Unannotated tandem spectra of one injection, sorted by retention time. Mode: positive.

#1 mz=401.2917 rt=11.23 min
mz,intensity
76.0751,18
401.2879,100

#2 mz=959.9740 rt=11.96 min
mz,intensity
200.1334,10
298.3468,100
408.2494,5
836.3832,10
926.2449,9

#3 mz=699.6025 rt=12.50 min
mz,intensity
71.0856,20
73.0300,15
77.0055,18
83.0868,34
89.0056,17
97.1029,19
105.0003,37
107.0150,2
167.1746,14
253.2852,6
358.2785,4
375.2887,15
427.3054,11
429.2996,8
681.6042,6
699.5959,100

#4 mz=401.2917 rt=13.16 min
mz,intensity
82.0728,10
401.2896,100

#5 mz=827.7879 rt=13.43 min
mz,intensity
530.7579,10
553.5105,100
554.5121,20
769.5190,5
791.3476,7
827.7767,34

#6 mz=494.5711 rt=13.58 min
mz,intensity
89.0581,8
104.9925,11
295.1446,4
494.5665,100

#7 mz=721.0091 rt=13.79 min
mz,intensity
64.9771,10
104.9911,14
186.9929,18
187.9996,7
228.9834,100
229.9833,4
268.9991,45
270.0030,10
270.9657,4
271.0037,5
310.9849,5
392.9902,43
393.9843,5
433.0065,16
434.0127,9
474.9945,9
515.0066,17
517.0107,4

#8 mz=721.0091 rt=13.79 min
mz,intensity
186.9939,10
228.9829,69
268.9970,68
270.0035,13
350.9991,21
360.3627,9
392.9890,93
433.0039,76
434.0103,20
474.9947,90
515.0062,30
516.0076,16
556.9962,100
597.0133,15
638.9944,30
679.0035,10
680.0118,14
720.9998,17

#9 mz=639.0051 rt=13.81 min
mz,intensity
64.9762,12
104.9915,12
186.9950,8
228.9833,100
268.9984,23
270.0012,5
392.9891,13
433.0043,7
434.0082,4
474.9864,3

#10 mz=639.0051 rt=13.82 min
mz,intensity
228.9829,44
254.9764,3
268.9978,42
270.0007,17
351.9992,5
392.9902,100
433.0069,13
434.0061,3
434.9627,4
474.9926,54
512.3207,4
515.0065,14
516.0077,6
556.9977,29

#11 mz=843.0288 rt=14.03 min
mz,intensity
105.9921,3
268.9964,10
282.0742,4
300.9498,5
433.0067,23
515.0059,100
516.0074,15
516.0708,6
597.0059,16
610.8416,3
679.0139,26
680.0225,6
745.4577,4
761.0095,7
843.0209,13

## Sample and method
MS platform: 6560 Q-TOF LC/MS
Study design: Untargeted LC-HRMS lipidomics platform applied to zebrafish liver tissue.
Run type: pooled QC
Data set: Lipidomics of zebrafish liver tissues
Repository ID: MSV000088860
